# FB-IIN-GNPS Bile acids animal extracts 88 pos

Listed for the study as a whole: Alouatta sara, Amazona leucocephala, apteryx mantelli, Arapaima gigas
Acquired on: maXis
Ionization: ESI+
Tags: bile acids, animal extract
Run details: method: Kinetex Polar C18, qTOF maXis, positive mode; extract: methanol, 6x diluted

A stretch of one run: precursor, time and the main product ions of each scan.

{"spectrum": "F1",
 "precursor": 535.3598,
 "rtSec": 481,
 "moz": [104.110, 119.087, 123.079, 125.094, 145.094, 150.032, 165.056, 191.068, 197.075, 199.092, 211.084, 217.148, 225.104, 239.128, 241.051, 241.104, 249.145, 265.246, 282.275, 283.280, 299.311, 339.286, 341.293, 351.252, 361.264, 440.359, 479.314, 483.388, 487.372, 515.456, 532.366, 533.380, 535.363],
 "int": [36, 32, 26, 32, 23, 25, 27, 32, 28, 24, 24, 24, 30, 50, 31, 100, 24, 24, 91, 31, 39, 36, 30, 24, 26, 25, 27, 31, 25, 25, 31, 107, 1000]}

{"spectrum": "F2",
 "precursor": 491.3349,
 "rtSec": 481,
 "moz": [111.043, 121.094, 126.021, 133.102, 173.100, 181.018, 184.072, 197.077, 198.081, 211.092, 218.101, 225.109, 226.113, 227.119, 239.123, 245.228, 281.113, 317.247, 405.336, 471.330, 489.366, 491.337],
 "int": [47, 38, 40, 41, 43, 41, 105, 370, 52, 281, 39, 1000, 139, 44, 49, 58, 39, 59, 41, 40, 90, 376]}

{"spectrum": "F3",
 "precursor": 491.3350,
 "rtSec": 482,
 "moz": [120.092, 121.101, 125.095, 129.056, 154.087, 167.070, 180.069, 183.101, 193.083, 195.065, 197.079, 198.082, 211.097, 225.109, 226.109, 227.120, 235.093, 263.238, 317.247, 489.354, 491.333],
 "int": [26, 31, 56, 24, 21, 30, 20, 24, 32, 27, 1000, 62, 70, 383, 27, 36, 22, 24, 30, 56, 102]}

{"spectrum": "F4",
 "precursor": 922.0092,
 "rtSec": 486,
 "moz": [95.083, 97.068, 99.997, 126.024, 184.073, 251.180, 266.097, 281.163, 282.099, 287.232, 311.261, 313.280, 337.267, 357.151, 371.171, 397.297, 421.255, 433.278, 453.272, 458.342, 502.266, 509.352, 520.275, 523.351, 535.369, 538.282, 545.953, 638.444, 653.325, 660.473, 789.982, 918.599, 919.579, 919.634, 920.402, 922.008],
 "int": [14, 16, 15, 18, 141, 13, 15, 16, 13, 15, 18, 22, 26, 14, 15, 14, 15, 16, 13, 13, 16, 25, 16, 17, 13, 40, 13, 15, 15, 14, 25, 21, 13, 18, 16, 1000]}

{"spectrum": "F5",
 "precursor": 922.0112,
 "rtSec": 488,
 "moz": [126.018, 127.075, 184.073, 185.076, 206.058, 239.126, 294.242, 313.279, 337.137, 339.155, 347.128, 413.272, 421.202, 434.249, 439.222, 440.266, 443.217, 464.272, 509.347, 511.351, 533.373, 549.336, 549.381, 550.375, 677.976, 758.588, 790.018, 860.119, 919.610, 919.706, 922.008],
 "int": [14, 14, 154, 20, 17, 24, 14, 20, 17, 13, 16, 25, 19, 16, 15, 22, 13, 17, 72, 14, 20, 17, 41, 38, 14, 15, 22, 13, 24, 15, 1000]}

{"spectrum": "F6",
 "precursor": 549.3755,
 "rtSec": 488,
 "moz": [95.087, 124.074, 135.009, 135.084, 137.059, 147.114, 156.132, 177.058, 190.081, 192.084, 211.093, 212.098, 225.072, 237.144, 245.141, 248.139, 255.123, 258.255, 267.123, 283.166, 286.116, 298.351, 311.300, 339.287, 341.309, 353.302, 361.270, 546.463, 547.388, 547.438, 549.374],
 "int": [11, 11, 13, 15, 12, 22, 12, 12, 15, 13, 64, 18, 19, 14, 13, 12, 21, 11, 55, 13, 10, 12, 10, 19, 10, 12, 10, 20, 38, 21, 1000]}

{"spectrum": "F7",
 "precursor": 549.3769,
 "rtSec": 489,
 "moz": [97.066, 109.102, 119.090, 137.136, 147.040, 167.060, 173.127, 184.071, 203.105, 206.113, 211.095, 220.136, 236.204, 237.156, 239.131, 239.240, 245.151, 249.014, 251.087, 255.126, 267.114, 295.186, 298.342, 299.249, 314.344, 331.180, 339.286, 494.020, 546.370, 546.448, 547.391, 547.489, 549.377],
 "int": [18, 40, 19, 25, 17, 21, 15, 24, 19, 16, 185, 18, 17, 18, 19, 19, 18, 17, 16, 23, 32, 17, 31, 17, 18, 17, 22, 20, 18, 18, 109, 20, 1000]}

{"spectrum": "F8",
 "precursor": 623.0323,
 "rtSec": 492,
 "moz": [125.993, 269.937, 289.943, 291.939, 331.954, 333.950, 351.959, 353.956, 373.966, 393.971, 395.967, 413.977, 415.973, 455.987, 457.985, 475.994, 477.990, 478.988, 540.007, 541.008, 558.016, 559.020, 623.032],
 "int": [38, 38, 83, 46, 103, 38, 97, 55, 38, 213, 40, 143, 128, 199, 66, 221, 370, 54, 1000, 124, 375, 39, 972]}

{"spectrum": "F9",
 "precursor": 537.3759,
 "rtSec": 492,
 "moz": [95.084, 107.088, 121.100, 125.094, 135.115, 163.147, 184.072, 203.126, 211.094, 225.110, 226.116, 256.265, 275.251, 281.139, 282.140, 282.277, 283.282, 313.272, 314.276, 335.252, 377.274, 495.304, 502.250, 535.360, 537.375],
 "int": [8, 6, 5, 8, 7, 6, 13, 8, 18, 260, 14, 9, 7, 33, 8, 19, 7, 71, 20, 15, 8, 5, 6, 19, 1000]}

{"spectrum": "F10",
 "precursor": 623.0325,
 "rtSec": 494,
 "moz": [287.948, 289.943, 331.954, 349.965, 351.961, 353.956, 393.971, 395.970, 413.976, 415.974, 455.988, 457.984, 475.994, 477.990, 478.986, 540.006, 541.008, 558.017, 623.032],
 "int": [37, 53, 107, 40, 90, 46, 216, 46, 113, 132, 166, 58, 211, 362, 41, 978, 109, 323, 1000]}

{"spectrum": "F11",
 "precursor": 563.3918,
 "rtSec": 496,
 "moz": [97.102, 109.063, 119.088, 121.099, 135.115, 184.075, 189.116, 191.177, 203.129, 208.096, 209.110, 223.130, 225.109, 226.113, 229.130, 251.191, 253.145, 259.154, 267.114, 269.139, 281.136, 281.289, 282.282, 285.273, 293.249, 299.308, 310.310, 339.290, 340.289, 342.315, 479.375, 480.376, 560.434, 561.370, 561.405, 563.391],
 "int": [6, 6, 9, 11, 9, 12, 7, 6, 8, 6, 7, 5, 149, 20, 6, 6, 7, 10, 7, 5, 31, 7, 33, 6, 11, 12, 26, 33, 8, 6, 8, 9, 7, 15, 14, 1000]}

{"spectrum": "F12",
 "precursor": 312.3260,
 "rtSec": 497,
 "moz": [97.067, 102.093, 103.073, 107.050, 116.108, 117.094, 121.103, 130.121, 131.107, 144.137, 153.126, 163.152, 167.148, 173.160, 218.865, 271.264, 272.267, 273.271, 312.326],
 "int": [13, 8, 8, 6, 7, 19, 9, 10, 9, 7, 6, 8, 6, 6, 6, 151, 15, 12, 1000]}

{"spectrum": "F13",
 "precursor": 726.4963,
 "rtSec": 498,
 "moz": [126.022, 159.118, 185.132, 199.148, 208.064, 209.133, 211.149, 213.164, 225.165, 227.142, 227.179, 228.146, 229.157, 241.158, 241.196, 295.204, 295.241, 309.260, 319.242, 320.244, 337.252, 338.255, 352.159, 462.267, 463.271, 464.266, 480.279],
 "int": [139, 42, 24, 70, 148, 109, 29, 84, 27, 259, 62, 32, 43, 30, 42, 25, 34, 23, 246, 61, 583, 138, 40, 1000, 289, 85, 25]}

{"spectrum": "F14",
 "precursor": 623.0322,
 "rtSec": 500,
 "moz": [289.943, 331.954, 351.959, 393.970, 395.967, 413.978, 415.971, 455.986, 457.982, 475.994, 477.989, 478.985, 540.006, 541.009, 558.016, 559.018, 621.469, 623.032],
 "int": [49, 98, 66, 179, 39, 124, 115, 181, 43, 189, 350, 41, 942, 97, 304, 42, 41, 1000]}

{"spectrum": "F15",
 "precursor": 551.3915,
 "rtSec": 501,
 "moz": [96.089, 97.104, 111.046, 113.026, 159.120, 169.046, 175.154, 184.073, 191.177, 202.121, 209.161, 211.092, 219.210, 225.117, 226.116, 227.175, 239.126, 240.132, 247.237, 264.276, 271.279, 279.288, 282.282, 283.285, 286.316, 295.149, 296.158, 297.289, 298.346, 299.302, 313.271, 314.282, 367.333, 385.340, 549.409, 551.392],
 "int": [12, 11, 12, 12, 11, 13, 11, 32, 26, 13, 14, 14, 14, 19, 19, 11, 130, 23, 15, 16, 11, 11, 48, 14, 11, 44, 13, 14, 16, 24, 58, 23, 15, 28, 34, 1000]}

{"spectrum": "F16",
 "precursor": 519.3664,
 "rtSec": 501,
 "moz": [211.100, 225.109, 226.114, 239.129, 253.143, 254.139, 317.247, 517.385, 519.368],
 "int": [28, 1000, 117, 29, 265, 27, 41, 21, 103]}

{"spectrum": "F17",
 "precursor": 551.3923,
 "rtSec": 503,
 "moz": [97.101, 107.090, 113.112, 125.090, 137.134, 147.122, 173.121, 178.142, 184.074, 186.120, 225.109, 239.125, 242.144, 251.125, 256.263, 280.279, 281.290, 282.281, 295.154, 296.257, 297.259, 297.291, 298.346, 299.304, 300.316, 313.275, 314.294, 322.251, 383.325, 515.441, 517.388, 548.483, 549.374, 549.414, 549.471, 551.394],
 "int": [99, 73, 74, 65, 87, 72, 84, 75, 74, 95, 124, 185, 105, 69, 76, 103, 144, 750, 85, 531, 97, 82, 247, 104, 90, 197, 130, 77, 69, 93, 69, 106, 226, 486, 65, 1000]}

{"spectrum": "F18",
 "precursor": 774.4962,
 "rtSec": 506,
 "moz": [97.101, 148.005, 184.074, 185.072, 208.065, 319.240, 337.253, 338.255, 359.233, 377.242, 395.255, 396.260, 462.265, 463.270, 464.266, 484.248, 485.252, 486.255, 502.260, 503.261, 504.257, 520.273, 521.274, 522.274, 538.283, 631.468, 632.469, 649.480, 650.483, 651.489, 738.480, 739.499, 756.485, 757.491, 758.488, 774.493],
 "int": [31, 720, 613, 45, 30, 33, 127, 37, 129, 70, 359, 129, 56, 79, 100, 753, 213, 83, 655, 198, 81, 311, 130, 40, 59, 298, 125, 1000, 549, 135, 43, 32, 201, 96, 51, 437]}

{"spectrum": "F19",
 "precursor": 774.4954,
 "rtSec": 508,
 "moz": [148.004, 149.006, 184.073, 337.249, 338.248, 359.234, 377.244, 378.247, 395.256, 396.264, 413.268, 462.270, 463.272, 464.279, 484.248, 485.249, 486.254, 502.258, 503.265, 504.257, 520.273, 521.269, 522.282, 538.268, 539.280, 631.469, 632.470, 633.475, 649.479, 650.483, 651.483, 738.475, 756.486, 757.489, 758.484, 774.495],
 "int": [587, 32, 726, 95, 54, 38, 100, 29, 426, 72, 45, 32, 60, 48, 844, 205, 76, 579, 228, 76, 302, 62, 53, 41, 48, 170, 138, 39, 1000, 492, 130, 29, 152, 73, 63, 489]}

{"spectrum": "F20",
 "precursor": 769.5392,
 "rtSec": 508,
 "moz": [126.022, 137.045, 139.115, 145.100, 147.120, 158.119, 183.117, 184.072, 185.078, 199.148, 208.063, 209.129, 213.165, 227.142, 313.278, 319.244, 320.258, 335.235, 337.253, 338.258, 339.266, 342.310, 352.157, 458.245, 462.268, 463.268, 464.278, 476.250, 480.279, 484.251, 502.259, 631.469, 649.481, 756.485, 766.556, 769.547],
 "int": [40, 28, 32, 33, 30, 30, 28, 262, 34, 26, 75, 29, 46, 116, 38, 70, 30, 31, 462, 104, 30, 30, 26, 39, 1000, 311, 98, 27, 61, 79, 60, 47, 80, 50, 26, 35]}

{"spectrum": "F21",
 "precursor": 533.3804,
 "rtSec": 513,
 "moz": [102.062, 107.087, 111.086, 122.105, 125.093, 151.093, 163.143, 166.164, 179.183, 184.074, 193.079, 211.096, 212.109, 223.199, 225.111, 226.110, 239.125, 240.131, 241.128, 245.231, 257.148, 261.173, 263.240, 266.141, 282.281, 317.241, 368.340, 531.383, 531.448],
 "int": [30, 26, 34, 25, 27, 28, 29, 25, 29, 32, 26, 138, 26, 29, 247, 59, 1000, 133, 46, 28, 28, 25, 35, 32, 50, 56, 36, 65, 33]}

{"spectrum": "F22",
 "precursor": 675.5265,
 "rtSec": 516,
 "moz": [109.099, 111.117, 175.148, 184.073, 185.073, 185.131, 190.116, 201.163, 203.179, 211.150, 227.144, 253.252, 313.276, 317.218, 319.234, 321.241, 335.220, 337.248, 338.247, 339.291, 354.279, 365.263, 377.274, 381.227, 421.259, 673.469],
 "int": [20, 22, 26, 1000, 65, 30, 27, 20, 20, 26, 26, 24, 37, 23, 49, 30, 23, 64, 24, 24, 71, 20, 25, 37, 22, 123]}

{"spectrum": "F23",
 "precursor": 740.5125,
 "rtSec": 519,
 "moz": [126.022, 159.119, 171.121, 173.137, 185.133, 199.148, 201.161, 208.064, 209.131, 211.148, 213.165, 214.168, 215.180, 225.165, 227.143, 227.178, 228.147, 229.157, 241.157, 241.193, 248.098, 255.175, 293.227, 295.242, 319.242, 320.242, 337.252, 338.255, 339.262, 352.154, 354.166, 462.266, 463.270, 464.268, 609.519, 737.510],
 "int": [73, 41, 25, 27, 37, 57, 28, 80, 104, 32, 74, 37, 52, 46, 277, 57, 32, 45, 35, 81, 28, 29, 35, 53, 306, 43, 662, 169, 25, 61, 27, 1000, 262, 87, 83, 27]}

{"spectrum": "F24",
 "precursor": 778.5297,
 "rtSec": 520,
 "moz": [126.021, 148.003, 183.116, 184.073, 208.064, 209.133, 225.163, 227.143, 235.148, 237.166, 253.158, 254.164, 275.181, 300.123, 307.243, 317.226, 318.231, 335.237, 336.240, 337.248, 352.154, 353.247, 354.251, 371.253, 378.174, 392.192, 460.252, 461.253, 462.266, 464.277, 478.261, 479.262, 480.264, 496.271, 497.272, 498.275],
 "int": [49, 30, 44, 550, 68, 31, 34, 129, 35, 37, 91, 33, 40, 54, 33, 102, 42, 1000, 178, 48, 75, 323, 77, 44, 75, 33, 520, 132, 81, 64, 476, 126, 44, 206, 50, 30]}

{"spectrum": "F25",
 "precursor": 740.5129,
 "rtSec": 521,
 "moz": [109.100, 126.021, 145.102, 159.121, 161.133, 171.123, 184.075, 185.140, 208.061, 209.132, 211.150, 213.164, 214.170, 215.179, 227.142, 227.186, 228.181, 229.153, 241.159, 248.095, 255.172, 295.250, 313.273, 319.241, 320.247, 337.251, 338.259, 339.287, 352.169, 462.267, 463.273, 464.267, 609.524, 705.508, 737.525, 740.518],
 "int": [46, 188, 70, 43, 60, 48, 43, 47, 129, 133, 56, 76, 43, 56, 210, 90, 58, 57, 53, 44, 46, 62, 90, 216, 45, 717, 94, 72, 60, 1000, 211, 112, 81, 44, 118, 92]}

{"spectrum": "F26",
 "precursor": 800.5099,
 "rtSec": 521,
 "moz": [117.090, 148.005, 149.004, 150.001, 184.074, 185.074, 228.191, 313.268, 321.236, 336.234, 337.245, 353.238, 371.229, 375.230, 387.274, 393.237, 394.245, 411.249, 412.250, 461.246, 461.270, 462.271, 486.258, 500.244, 502.254, 518.255, 519.258, 521.267, 536.266, 537.268, 538.261, 675.493, 676.498, 677.501, 797.546, 800.504],
 "int": [47, 210, 28, 34, 1000, 43, 29, 29, 58, 27, 32, 27, 38, 33, 26, 109, 40, 204, 89, 28, 37, 49, 57, 93, 39, 187, 66, 26, 239, 68, 25, 486, 359, 90, 32, 333]}

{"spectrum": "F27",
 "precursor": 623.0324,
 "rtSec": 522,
 "moz": [287.947, 289.943, 290.926, 291.939, 329.958, 331.954, 351.961, 353.955, 373.964, 393.971, 395.969, 413.976, 415.973, 455.987, 457.984, 475.994, 477.989, 478.988, 540.006, 541.009, 558.018, 559.016, 623.032],
 "int": [42, 66, 37, 36, 40, 110, 77, 50, 36, 221, 38, 138, 131, 204, 66, 222, 363, 47, 1000, 122, 323, 43, 957]}

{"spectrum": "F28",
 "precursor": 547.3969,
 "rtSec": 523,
 "moz": [109.099, 111.082, 111.122, 122.106, 123.120, 124.121, 134.101, 162.096, 181.113, 189.158, 195.170, 222.970, 225.109, 226.112, 239.126, 251.126, 253.142, 255.156, 264.128, 278.139, 291.212, 298.355, 299.359, 304.221, 310.013, 369.360, 417.335, 494.006, 544.397, 545.413, 545.479, 547.398],
 "int": [77, 71, 59, 77, 68, 60, 138, 61, 83, 64, 94, 71, 617, 141, 70, 62, 1000, 58, 101, 57, 65, 72, 61, 60, 64, 132, 61, 148, 71, 93, 59, 387]}

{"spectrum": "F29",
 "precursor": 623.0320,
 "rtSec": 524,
 "moz": [289.943, 291.939, 331.954, 351.959, 353.956, 393.971, 413.978, 415.973, 455.988, 457.982, 475.993, 477.989, 478.989, 540.007, 541.007, 558.017, 623.032],
 "int": [52, 44, 89, 71, 40, 184, 126, 90, 172, 49, 186, 336, 39, 901, 93, 283, 1000]}

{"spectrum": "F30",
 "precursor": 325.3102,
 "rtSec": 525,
 "moz": [109.099, 121.104, 135.118, 208.096, 251.056, 284.334, 305.061],
 "int": [524, 458, 1000, 577, 518, 792, 411]}

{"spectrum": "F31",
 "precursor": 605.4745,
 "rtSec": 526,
 "moz": [107.085, 109.103, 111.110, 153.090, 175.141, 178.137, 191.182, 222.219, 226.116, 231.209, 236.233, 247.215, 265.173, 267.126, 275.196, 277.210, 293.212, 294.220, 308.188, 310.215, 311.262, 313.270, 319.237, 321.198, 321.239, 322.233, 323.224, 347.212, 349.231, 557.508, 586.530, 587.477, 602.442, 603.460, 603.545, 605.475],
 "int": [44, 38, 24, 23, 25, 21, 22, 93, 19, 31, 44, 22, 35, 20, 31, 24, 96, 38, 19, 20, 19, 33, 22, 23, 31, 26, 22, 21, 32, 24, 21, 29, 28, 364, 33, 1000]}

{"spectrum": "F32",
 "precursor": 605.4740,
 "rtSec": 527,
 "moz": [149.131, 153.052, 163.077, 177.132, 184.073, 185.130, 189.165, 222.225, 224.207, 236.237, 240.226, 263.163, 265.170, 285.241, 293.214, 309.196, 309.238, 311.182, 311.260, 313.277, 314.285, 321.242, 322.252, 323.250, 339.239, 347.211, 349.237, 351.242, 365.289, 366.231, 377.260, 588.438, 602.472, 603.465, 603.532, 605.475],
 "int": [19, 17, 23, 44, 20, 20, 26, 32, 19, 16, 18, 25, 17, 26, 56, 25, 16, 27, 22, 34, 22, 59, 17, 24, 22, 23, 70, 24, 22, 24, 26, 18, 41, 195, 33, 1000]}

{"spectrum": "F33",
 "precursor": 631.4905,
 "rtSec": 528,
 "moz": [111.115, 131.084, 151.153, 155.147, 161.129, 165.127, 189.110, 219.136, 227.135, 239.236, 263.237, 280.233, 281.250, 285.244, 304.240, 313.272, 314.276, 321.228, 323.220, 335.258, 337.233, 349.231, 351.248, 352.251, 355.287, 425.319, 426.331, 439.338, 453.358, 467.363, 593.510, 594.516, 595.486, 628.471, 629.473, 631.493],
 "int": [42, 44, 68, 61, 47, 63, 43, 43, 60, 47, 99, 58, 56, 113, 41, 406, 146, 56, 83, 54, 104, 54, 402, 73, 80, 48, 41, 58, 56, 76, 78, 61, 80, 56, 131, 1000]}

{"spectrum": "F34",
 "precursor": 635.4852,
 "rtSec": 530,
 "moz": [95.087, 113.096, 163.148, 179.039, 193.119, 245.227, 261.228, 277.182, 277.216, 279.232, 285.246, 303.229, 311.259, 313.275, 314.276, 321.238, 323.219, 324.222, 325.226, 337.234, 339.249, 339.281, 340.287, 341.301, 351.248, 352.248, 353.266, 369.281, 379.248, 380.253, 407.272, 451.337, 631.494, 632.492, 633.489, 635.486],
 "int": [7, 6, 6, 5, 8, 5, 6, 11, 6, 10, 6, 5, 7, 9, 14, 8, 159, 36, 10, 7, 12, 13, 5, 8, 16, 7, 16, 6, 32, 8, 11, 7, 10, 55, 55, 1000]}

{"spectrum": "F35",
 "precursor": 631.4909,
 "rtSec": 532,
 "moz": [109.099, 133.105, 151.151, 159.117, 167.142, 175.093, 178.129, 205.202, 213.166, 227.147, 236.238, 263.235, 277.182, 293.205, 306.214, 309.202, 309.243, 313.275, 323.218, 335.219, 337.200, 337.229, 337.285, 339.254, 339.294, 340.257, 349.240, 351.255, 357.267, 369.274, 370.277, 375.254, 377.267, 379.251, 629.467, 631.488],
 "int": [55, 39, 40, 51, 45, 54, 59, 47, 68, 38, 39, 44, 42, 44, 56, 40, 86, 174, 178, 46, 68, 44, 43, 152, 57, 49, 104, 48, 50, 157, 53, 81, 56, 40, 240, 1000]}

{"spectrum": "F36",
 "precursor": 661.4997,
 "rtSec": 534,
 "moz": [119.088, 126.102, 135.118, 179.177, 199.112, 207.137, 221.105, 222.227, 264.247, 314.275, 323.220, 351.249, 362.305, 365.228, 366.236, 368.223, 369.268, 374.212, 380.246, 393.266, 495.265, 515.395, 627.497, 658.534, 659.489, 659.525, 661.499],
 "int": [81, 46, 73, 45, 62, 59, 45, 97, 46, 53, 113, 98, 45, 229, 47, 77, 67, 49, 68, 60, 75, 51, 57, 84, 92, 84, 1000]}

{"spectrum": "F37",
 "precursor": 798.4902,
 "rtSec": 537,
 "moz": [131.086, 135.109, 151.078, 153.127, 163.098, 171.118, 177.117, 184.074, 189.122, 221.138, 227.151, 232.122, 281.218, 290.214, 337.251, 371.154, 379.285, 397.309, 461.248, 462.266, 464.280, 504.323, 542.253, 543.254, 544.247, 576.174, 798.491],
 "int": [40, 36, 40, 44, 33, 40, 35, 78, 32, 35, 43, 41, 32, 35, 80, 38, 39, 44, 33, 86, 44, 35, 1000, 366, 65, 83, 975]}

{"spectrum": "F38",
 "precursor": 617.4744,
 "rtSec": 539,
 "moz": [119.088, 145.102, 147.115, 163.146, 236.236, 237.240, 247.935, 254.249, 264.270, 269.938, 282.284, 291.936, 306.243, 313.272, 323.219, 324.222, 329.956, 331.956, 351.251, 351.958, 352.254, 363.240, 373.963, 393.966, 395.966, 413.975, 415.970, 416.952, 455.990, 475.988, 477.990, 540.005, 558.016, 614.503, 615.464, 617.473],
 "int": [50, 51, 53, 62, 354, 52, 77, 70, 260, 71, 51, 48, 50, 177, 1000, 182, 67, 170, 974, 96, 166, 76, 65, 134, 53, 187, 196, 50, 224, 162, 232, 850, 273, 58, 61, 330]}

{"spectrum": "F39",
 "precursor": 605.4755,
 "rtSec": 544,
 "moz": [109.103, 121.099, 147.114, 151.110, 155.142, 163.067, 177.127, 179.144, 191.144, 209.118, 213.110, 221.152, 250.262, 261.216, 277.215, 278.219, 293.203, 294.209, 295.219, 307.229, 313.278, 321.186, 339.287, 348.214, 349.240, 351.256, 353.272, 367.336, 377.265, 510.323, 542.422, 589.481, 602.456, 603.462, 603.492, 605.472],
 "int": [139, 68, 51, 55, 48, 42, 66, 58, 59, 57, 47, 46, 43, 46, 171, 42, 212, 43, 65, 63, 155, 51, 68, 46, 83, 68, 45, 45, 47, 53, 43, 78, 63, 99, 105, 1000]}

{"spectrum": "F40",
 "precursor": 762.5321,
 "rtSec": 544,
 "moz": [104.071, 119.088, 123.113, 125.087, 126.022, 147.118, 149.154, 159.120, 177.091, 184.074, 186.081, 187.144, 208.066, 209.133, 210.062, 213.162, 222.076, 227.141, 227.181, 236.103, 237.170, 241.193, 249.155, 256.173, 269.067, 293.240, 295.242, 319.244, 337.253, 338.255, 462.270, 463.269, 464.284, 467.306, 759.542, 760.584],
 "int": [54, 71, 50, 90, 102, 55, 52, 75, 57, 1000, 50, 42, 134, 65, 44, 113, 44, 216, 77, 54, 54, 60, 46, 53, 43, 42, 52, 188, 401, 89, 661, 249, 48, 47, 54, 93]}
